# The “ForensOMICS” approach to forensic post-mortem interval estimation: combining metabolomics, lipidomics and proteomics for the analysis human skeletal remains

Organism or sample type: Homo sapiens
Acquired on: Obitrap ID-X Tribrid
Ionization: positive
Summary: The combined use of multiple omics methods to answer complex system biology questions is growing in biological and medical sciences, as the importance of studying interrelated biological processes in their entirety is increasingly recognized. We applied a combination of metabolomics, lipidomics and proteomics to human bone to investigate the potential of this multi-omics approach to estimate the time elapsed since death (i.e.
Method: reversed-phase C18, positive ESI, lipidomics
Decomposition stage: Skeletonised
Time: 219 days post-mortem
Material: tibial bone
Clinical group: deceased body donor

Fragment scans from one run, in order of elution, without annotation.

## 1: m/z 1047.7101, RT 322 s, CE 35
998.5995/0.24|773.0949/0.22|651.9346/0.21|645.3100/0.21|596.3056/0.87|582.2908/1.00|578.2936/0.32|564.2810/0.29|424.7804/0.18|367.2722/0.20|318.1451/0.25|207.1120/0.28|171.8630/0.17|120.0806/0.39

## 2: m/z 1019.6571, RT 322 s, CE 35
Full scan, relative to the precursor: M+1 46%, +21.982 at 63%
1019.6512/0.79|991.6529/0.56|827.9929/0.42|791.5443/0.44|670.4559/0.58|507.3949/1.00|332.8806/0.39|283.1438/0.49|255.1820/0.40|241.1029/0.36|163.8818/0.34|159.0913/0.79|136.0751/0.54|120.0801/0.29

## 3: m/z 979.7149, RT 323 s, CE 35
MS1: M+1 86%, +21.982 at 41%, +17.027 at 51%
979.7064/0.20|961.7023/0.26|766.9036/0.19|714.9226/0.16|558.3235/1.00|540.3121/0.23|498.5643/0.19|455.9608/0.16|391.3490/0.16|256.7525/0.16|187.1954/0.18|174.0644/0.13|174.0435/0.17|163.7968/0.16|125.9531/0.11|119.0486/0.09|107.9556/0.10|103.9945/0.08

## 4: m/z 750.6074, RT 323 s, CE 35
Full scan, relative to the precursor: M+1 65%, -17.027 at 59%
705.5799/0.28|620.4991/0.76|503.4203/0.84|475.4260/1.00|331.0656/0.22|231.1702/0.99|221.2352/0.19|210.8820/0.22|115.0898/0.15|110.0952/0.13|106.0776/0.14|105.0559/0.12|86.0961/0.80

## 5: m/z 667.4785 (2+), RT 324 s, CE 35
1238.0481/0.07|771.2523/0.07|529.4946/0.07|480.6153/0.07|424.6582/0.06|195.1682/0.06|191.3967/0.06|177.1114/0.16|173.4598/1.00|173.3575/0.06|172.1873/0.06|169.9086/0.06|156.5141/0.06|154.7805/0.06|152.2301/0.05|136.8195/0.06|135.3164/0.06|133.0856/0.24

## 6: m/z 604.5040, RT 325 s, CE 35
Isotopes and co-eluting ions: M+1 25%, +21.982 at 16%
604.5035/1.00|586.4892/0.03|583.0338/0.02|400.0011/0.02|366.2672/0.02|348.2566/0.02|165.8522/0.01|122.9047/0.01|78.0786/0.01

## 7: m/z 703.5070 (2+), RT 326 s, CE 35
705.5547/0.28|184.0730/1.00|173.4582/0.08|133.0855/0.02|124.9995/0.03

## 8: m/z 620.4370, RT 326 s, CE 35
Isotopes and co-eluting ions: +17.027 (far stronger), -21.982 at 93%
620.4398/1.00|603.4097/0.24|471.4275/0.13|362.0383/0.12|355.1877/0.13|304.8604/0.13|296.2904/0.12|277.2147/0.18|255.1466/0.13|245.7366/0.11|177.1116/0.15|165.0911/0.13|133.0857/0.33|121.0647/0.18|105.0696/0.20|89.1142/0.11|89.0594/0.40|87.0438/0.12

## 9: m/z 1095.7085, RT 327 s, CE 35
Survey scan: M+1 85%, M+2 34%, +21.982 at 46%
1095.7026/0.28|948.6281/0.09|925.7789/0.08|596.3063/1.00|578.2941/0.21|370.2222/0.07|345.6537/0.07|318.1439/0.18|275.2383/0.07|262.8108/0.07|207.1128/0.11|188.1435/0.07|120.0804/0.24

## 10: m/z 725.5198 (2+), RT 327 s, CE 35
1172.4265/0.05|801.1133/0.04|727.5343/0.15|668.4630/0.15|655.3098/0.05|544.4689/0.18|538.4901/1.00|537.4869/0.08|405.9729/0.05|338.3768/0.04|173.4611/0.33|148.5701/0.04|147.3731/0.07|147.3629/0.11|147.3533/0.09|147.3436/0.04|147.3350/0.05|133.0855/0.07

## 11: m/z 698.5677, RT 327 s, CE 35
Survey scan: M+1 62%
698.5717/1.00|450.5352/0.05|440.3503/0.07|430.6697/0.05|328.1638/0.05|308.2606/0.05|280.2639/0.06|217.1360/0.05|181.0650/0.05|133.0976/0.06|116.0711/0.16|115.0870/0.33|96.0449/0.04|89.0599/0.05

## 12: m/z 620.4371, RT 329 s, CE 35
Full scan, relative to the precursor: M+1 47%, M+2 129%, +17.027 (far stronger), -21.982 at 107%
620.4390/1.00|603.4092/0.41|509.0158/0.17|277.2157/0.35|273.9933/0.17|233.1893/0.23|227.2005/0.30|169.0764/0.18|139.0625/0.16|133.0855/0.38|97.9641/0.16|93.9168/0.16|89.0593/0.63|78.9544/0.17

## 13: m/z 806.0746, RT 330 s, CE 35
743.6305/0.68|455.5484/0.58|427.8696/0.63|368.3297/0.65|231.1697/0.62|177.1120/0.64|133.0856/1.00|112.9836/0.37|92.8965/0.32|89.0594/0.77

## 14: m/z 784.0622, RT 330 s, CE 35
578.6461/0.88|523.5269/1.00|518.3059/0.92|491.7192/0.94|269.1635/0.81|242.1821/0.89|223.1162/0.79|215.8282/0.88|168.9472/0.86|133.0857/0.80|126.0010/0.62|124.0697/0.73|113.8732/0.52|111.0723/0.64|102.0568/0.50|97.8755/0.52|89.0596/0.52

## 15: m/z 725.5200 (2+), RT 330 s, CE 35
1393.3507/0.04|997.6381/0.03|886.9462/0.03|886.8466/0.04|718.5166/0.05|581.3582/0.04|544.4667/0.05|538.4906/0.24|537.4866/1.00|177.1117/0.13|173.4666/0.08|173.4570/0.16|147.3780/0.05|147.3692/0.05|147.3588/0.11|147.3487/0.04|147.3394/0.04|133.0855/0.18

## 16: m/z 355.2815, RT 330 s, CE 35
355.2814/1.00|312.8534/0.31|217.0984/0.34|182.1743/0.30|162.0589/0.29|73.0967/0.30

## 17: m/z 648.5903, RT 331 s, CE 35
405.0120/0.77|307.8547/0.80|259.9914/0.60|166.1871/0.70|133.0855/1.00|89.0596/0.65|78.0827/0.73

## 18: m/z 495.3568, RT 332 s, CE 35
297.6817/0.57|279.1027/0.55|206.9765/0.55|177.1129/0.57|150.1552/0.59|147.1585/0.57|133.0854/1.00|106.8533/0.50|89.0595/0.69|71.0854/0.50|70.8927/0.54

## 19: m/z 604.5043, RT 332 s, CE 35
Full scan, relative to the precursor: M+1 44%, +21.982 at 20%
604.5039/1.00|586.4910/0.03|564.5250/0.01|544.4709/0.02|515.2290/0.01|506.5634/0.01|366.2675/0.02|348.2567/0.02|203.8367/0.01|175.9286/0.01|156.8569/0.01|133.0542/0.01|115.0864/0.01|109.8816/0.01|79.9141/0.01

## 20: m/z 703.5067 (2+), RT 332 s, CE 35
705.5542/0.30|184.0730/1.00|173.4627/0.16|173.4535/0.03|133.0856/0.03|124.9995/0.03

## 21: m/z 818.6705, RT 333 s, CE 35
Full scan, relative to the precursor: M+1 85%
774.6189/0.40|746.6214/0.30|741.9351/0.16|661.5336/0.48|632.9239/0.14|530.4390/0.59|529.4362/0.24|502.4436/0.33|501.4421/0.23|462.4236/0.14|249.0791/0.14|246.1889/0.23|245.1855/1.00|133.0039/0.10|132.9251/0.10|95.0167/0.08|89.0594/0.10

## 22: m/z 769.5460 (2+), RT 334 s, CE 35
1300.9233/0.11|1213.8789/0.11|761.5342/0.10|761.0292/0.11|656.4948/0.18|543.4133/0.12|397.2418/0.09|385.3680/0.08|341.3411/0.13|309.1899/0.10|297.3139/0.09|243.1516/0.11|221.1377/0.20|199.1254/0.11|177.1118/0.43|175.0961/0.09|173.4620/0.53|133.0855/1.00

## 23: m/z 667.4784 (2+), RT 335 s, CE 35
855.8141/0.09|669.4123/0.12|384.9697/0.08|329.5411/0.10|284.9528/0.07|265.4949/0.09|211.5731/0.08|177.1120/0.21|173.4595/1.00|171.7116/0.07|154.6771/0.07|141.7956/0.06|134.0891/0.08|133.0856/0.37|127.7438/0.05|127.6778/0.06

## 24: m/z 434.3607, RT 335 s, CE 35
434.3610/1.00|169.0750/0.36|168.0732/0.44|159.8223/0.23|78.0823/0.18|78.0535/0.20

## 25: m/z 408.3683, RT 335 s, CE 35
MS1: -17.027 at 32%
387.8026/0.50|262.7197/0.50|241.2151/0.53|195.1225/1.00|94.9836/0.54|89.0594/0.97|80.9478/0.64|70.9884/0.45

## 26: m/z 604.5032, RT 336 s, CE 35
604.5040/1.00|586.4974/0.05|577.6898/0.04|558.5246/0.04|554.2845/0.03|514.7025/0.04|379.4619/0.03|374.3902/0.03|366.2668/0.08|305.1778/0.04|235.9336/0.04|129.9072/0.04|109.1004/0.03

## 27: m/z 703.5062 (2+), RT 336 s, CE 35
1123.4789/0.08|705.5507/0.23|705.4937/0.12|688.8452/0.08|682.8198/0.08|616.9105/0.07|332.3243/0.08|324.1819/0.07|293.8557/0.08|261.8690/0.08|230.7124/0.08|184.0729/1.00|173.4588/0.54|147.3788/0.11|147.3702/0.08|147.3596/0.23|147.3497/0.14|133.0855/0.13

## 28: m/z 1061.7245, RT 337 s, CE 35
766.6085/0.29|706.5034/0.26|673.0209/0.24|608.8046/0.22|596.3065/1.00|594.8024/0.22|578.2950/0.33|569.5198/0.22|449.2410/0.23|262.2233/0.23|196.7976/0.20|153.8728/0.21|139.9859/0.16|107.8572/0.17

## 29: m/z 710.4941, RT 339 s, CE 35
687.7492/0.22|549.6818/0.20|547.7174/0.22|538.4940/0.35|388.1112/0.21|283.1774/0.21|204.1408/0.25|203.9780/0.22|133.0864/0.47|125.1538/0.21|89.0602/1.00|87.0442/0.21|85.1016/0.19

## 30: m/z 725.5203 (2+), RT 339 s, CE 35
1400.9315/0.07|1302.9136/0.07|1233.0840/0.08|1213.8733/0.07|1125.8187/0.10|1050.6565/0.07|1005.6176/0.08|537.4868/1.00|341.3405/0.10|221.1377/0.19|199.1250/0.12|177.1117/0.33|175.0959/0.10|173.4644/0.49|173.4548/0.21|134.0888/0.09|133.0855/0.58|131.0697/0.08

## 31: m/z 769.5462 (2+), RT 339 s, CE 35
1256.9053/0.08|1212.8690/0.10|1169.8513/0.10|1092.6604/0.09|1048.6368/0.09|769.5568/0.28|761.5300/0.08|761.0359/0.09|397.2434/0.10|341.3413/0.21|265.1648/0.09|229.6509/0.11|221.1378/0.41|199.1247/0.13|177.1118/0.55|173.4678/0.12|173.4587/0.84|133.0855/1.00

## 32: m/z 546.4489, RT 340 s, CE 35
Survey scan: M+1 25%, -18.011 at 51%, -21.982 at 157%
546.4489/1.00|528.4731/0.04|431.1725/0.04|424.5218/0.04|420.2348/0.03|405.8017/0.04|266.9885/0.03|249.2970/0.04

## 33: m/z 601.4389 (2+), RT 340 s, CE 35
719.4585/0.11|647.2535/0.14|603.5815/1.00|585.4477/0.13|509.7038/0.11|441.0787/0.13|439.2243/0.11|270.6617/0.12|203.1762/0.10|195.9858/0.11|177.1118/0.12|173.4632/0.66|147.3763/0.14|147.3666/0.12|147.3570/0.30|147.3476/0.12|147.3370/0.14|133.0855/0.44

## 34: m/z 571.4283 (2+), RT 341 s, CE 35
753.2913/0.14|573.5309/0.26|573.3633/0.22|556.4272/0.13|555.4372/0.38|538.3057/0.15|529.5386/0.15|429.2646/0.16|398.1472/0.14|372.2316/0.16|280.2347/0.12|271.9596/0.15|173.4599/1.00|147.3680/0.16|147.3586/0.50|147.3490/0.21|147.3396/0.15|133.0856/0.65

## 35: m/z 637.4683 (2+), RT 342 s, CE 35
1251.4196/0.16|597.5432/0.24|541.6033/0.15|513.3690/0.14|324.4986/0.15|301.6836/0.13|280.9392/0.14|239.2750/0.13|198.9812/0.16|177.1117/0.14|173.4624/1.00|173.4535/0.21|147.3796/0.15|147.3702/0.19|147.3595/0.41|147.3493/0.17|147.3406/0.21|133.0853/0.25

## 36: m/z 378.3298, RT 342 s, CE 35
372.8209/0.30|351.8099/0.28|308.3079/0.30|307.9222/0.29|277.0175/0.30|164.9703/0.26|156.0272/0.27|151.0960/1.00|144.0850/0.29|133.0856/0.34|121.0294/0.27|89.0594/0.90|73.0282/0.45|71.0852/0.77|68.8969/0.33

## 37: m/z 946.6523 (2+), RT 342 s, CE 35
1474.4921/0.25|1435.4896/0.21|1420.3866/0.22|1329.0486/0.22|1014.8030/0.21|362.0574/0.22|310.5599/0.21|238.0186/0.20|173.4671/0.24|173.4580/1.00

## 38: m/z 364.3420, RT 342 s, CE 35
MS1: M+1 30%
294.8935/0.77|187.8210/0.78|164.9297/1.00|141.9615/0.84

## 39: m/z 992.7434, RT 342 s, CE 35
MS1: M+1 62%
956.2560/0.88|630.9919/1.00|601.2089/0.79|561.1838/0.80|426.8436/0.96|358.8793/0.89|180.0403/0.70|160.9533/0.73|134.8508/0.69|132.9552/0.61|126.9821/0.58|113.1196/0.54

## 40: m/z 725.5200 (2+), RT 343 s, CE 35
1258.9304/0.09|1175.4655/0.09|1128.8512/0.09|727.0272/0.09|538.4891/0.10|537.4869/0.88|513.1492/0.08|498.1617/0.08|386.3712/0.08|377.3864/0.08|283.9923/0.08|221.1383/0.24|184.0727/0.14|178.1152/0.11|177.1119/0.33|173.4585/1.00|144.8985/0.08|133.0856/0.59

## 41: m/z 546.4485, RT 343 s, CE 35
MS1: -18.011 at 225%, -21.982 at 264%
546.4475/1.00|528.4894/0.11|420.3006/0.07|347.1435/0.08|282.2768/0.08|234.7891/0.06|158.1316/0.06|123.9898/0.07|76.8942/0.07

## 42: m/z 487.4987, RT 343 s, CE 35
487.4980/1.00|220.9335/0.02|69.9559/0.02

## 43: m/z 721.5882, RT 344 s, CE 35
448.8860/0.41|420.1928/0.38|251.7660/0.39|236.1500/0.41|184.0737/1.00|148.8151/0.39

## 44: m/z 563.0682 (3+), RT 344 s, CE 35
1576.9437/0.10|1529.9846/0.11|879.5523/0.11|872.1315/0.11|814.2381/0.11|585.9953/0.11|566.6622/0.09|547.3295/0.18|521.6405/0.10|506.9499/0.12|394.5429/0.10|359.0292/0.11|354.3384/0.09|248.6288/0.09|230.5350/0.09|228.1201/0.08|173.4631/1.00|173.4538/0.16

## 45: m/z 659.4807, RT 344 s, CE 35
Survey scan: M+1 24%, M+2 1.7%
521.4556/1.00|266.2476/0.03|149.1319/0.02|123.1164/0.03|121.1008/0.03|109.1008/0.02|95.0851/0.05|83.0854/0.02|81.0695/0.03

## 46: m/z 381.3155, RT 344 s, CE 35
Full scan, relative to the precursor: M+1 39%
381.3155/1.00|364.3135/0.08|197.1321/0.05|196.1255/0.12|195.1224/0.09|133.0856/0.05|119.1525/0.03|98.8527/0.04|90.0628/0.08|89.0595/0.12|71.0852/0.07

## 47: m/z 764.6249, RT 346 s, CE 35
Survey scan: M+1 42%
747.6006/0.43|719.6072/0.39|694.0298/0.30|634.5176/0.47|621.1324/0.26|517.4350/0.41|496.3340/0.31|489.4403/0.73|344.2548/0.29|231.1698/1.00|184.1395/0.22|132.8722/0.19|125.1422/0.18|116.8793/0.18|108.1060/0.18|98.0052/0.15|87.8777/0.13|86.0961/0.70

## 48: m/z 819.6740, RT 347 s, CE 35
582.3777/0.75|462.3446/0.83|450.7074/0.83|385.2115/0.80|354.8849/0.88|312.7656/1.00|245.1858/0.93|192.0004/0.61|176.0151/0.63|158.1936/0.57|133.0857/0.71|120.9835/0.49

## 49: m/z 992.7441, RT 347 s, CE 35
747.4049/1.00|674.6531/0.82|133.0856/0.83|117.0487/0.86|108.1372/0.51|101.9480/0.49

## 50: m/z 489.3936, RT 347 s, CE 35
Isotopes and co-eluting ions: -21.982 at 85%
489.3980/0.98|429.3364/0.61|427.4532/0.42|360.2107/0.56|302.9042/0.48|177.8839/0.39|167.0700/1.00|133.0858/0.61|100.0984/0.40|89.9603/0.43|89.0595/0.59|72.9562/0.44

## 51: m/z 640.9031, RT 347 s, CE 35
623.5073/0.53|555.2520/0.36|459.5020/0.33|369.1883/0.33|275.8150/0.30|227.0190/0.27|133.0856/1.00|89.0594/0.92

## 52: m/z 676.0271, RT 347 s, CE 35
521.4544/1.00|482.1730/0.47|466.4872/0.47|399.7808/0.52|373.7798/0.41|347.7681/0.42|344.7521/0.38|236.8647/0.38|207.8509/0.38|168.8406/0.42|133.0854/0.74|95.0856/0.39|89.0595/0.67

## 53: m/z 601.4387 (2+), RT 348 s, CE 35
887.8103/0.14|829.7876/0.14|719.7471/0.15|525.1573/0.18|417.2588/0.17|416.2572/0.19|373.5979/0.14|289.5937/0.15|190.1412/0.14|177.1117/0.36|173.4619/1.00|147.4070/0.14|147.3698/0.16|147.3604/0.50|147.3498/0.18|147.3410/0.14|134.0891/0.20|133.0855/0.61

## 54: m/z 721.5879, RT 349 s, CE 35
615.6125/0.08|608.9176/0.09|514.1619/0.08|184.0744/1.00|180.0044/0.07|178.0620/0.09|86.0968/0.08

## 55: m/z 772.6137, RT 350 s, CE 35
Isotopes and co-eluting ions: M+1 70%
547.3282/0.61|400.9748/0.52|251.1642/0.47|227.8130/0.51|177.1122/0.50|139.8348/0.35|133.0856/0.92|89.0594/1.00

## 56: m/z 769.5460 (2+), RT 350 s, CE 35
1344.9502/0.10|1301.9266/0.10|1137.7012/0.09|1031.6125/0.08|916.5609/0.08|769.5491/0.25|761.5320/0.16|385.3683/0.13|341.3410/0.19|309.1906/0.11|243.1511/0.12|221.1377/0.23|199.1248/0.16|177.1117/0.53|173.4652/0.45|173.4556/0.37|133.0856/1.00|131.0698/0.09

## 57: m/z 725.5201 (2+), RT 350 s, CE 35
1214.8752/0.11|1169.8555/0.07|1125.8267/0.08|1080.8009/0.07|828.5178/0.07|717.5121/0.09|385.3692/0.09|353.2174/0.08|341.3417/0.16|309.1898/0.07|283.1742/0.07|221.1376/0.22|199.1246/0.12|177.1118/0.42|173.4673/0.19|173.4577/0.59|134.0890/0.10|133.0855/1.00

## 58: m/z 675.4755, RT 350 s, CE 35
592.3574/0.38|578.9305/0.43|551.0021/0.43|222.8390/0.34|133.0851/0.53|130.0057/0.40|98.1200/0.41|89.0595/1.00|85.1008/0.38

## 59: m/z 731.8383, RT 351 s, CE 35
468.7451/0.33|332.9437/0.27|282.6865/0.28|184.0743/0.95|177.1130/0.42|138.1005/0.29|133.0866/0.81|89.0601/1.00|87.0442/0.31

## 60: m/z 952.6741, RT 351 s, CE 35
952.6657/1.00|509.9517/0.73|455.7731/0.80|256.8168/0.68|165.8525/0.68|134.9760/0.62|104.0800/0.41
